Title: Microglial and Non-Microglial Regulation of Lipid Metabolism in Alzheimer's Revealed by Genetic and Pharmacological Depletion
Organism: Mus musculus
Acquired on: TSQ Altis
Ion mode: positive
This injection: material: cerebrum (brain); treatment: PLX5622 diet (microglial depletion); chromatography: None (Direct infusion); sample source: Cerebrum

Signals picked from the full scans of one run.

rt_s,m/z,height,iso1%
577,479.3,5.0e5,-
577,419.2,4.9e5,-
577,545.2,4.7e5,-
577,389.1,4.6e5,-
577,395.1,4.2e5,-
577,932.7,4.2e5,-
577,655.5,4.1e5,-
577,493.2,3.8e5,-
577,878.2,3.8e5,-
577,571.4,3.6e5,-
577,649.6,3.5e5,-
578,749.5,1.4e6,-
578,898.6,6.7e5,-
578,894.6,5.4e5,-
578,930.7,5.1e5,-
578,597.0,4.5e5,-
578,993.5,3.9e5,-
578,635.2,3.7e5,-
578,958.7,3.6e5,-
578,626.5,3.4e5,-
578,401.1,3.4e5,-
579,579.1,6.6e5,-
579,567.4,5.1e5,-
579,941.6,5.0e5,-
579,449.2,4.3e5,-
579,947.5,4.1e5,-
579,671.5,4.1e5,-
579,492.3,3.9e5,-
579,592.5,3.4e5,-
580,826.2,7.7e5,-
580,551.3,5.9e5,-
580,866.4,5.5e5,-
580,955.6,4.4e5,-
580,927.5,4.3e5,-
580,657.5,4.3e5,-
580,914.2,4.1e5,-
580,615.7,4.0e5,-
580,557.2,3.8e5,-
580,991.9,3.7e5,-
580,949.0,3.6e5,-
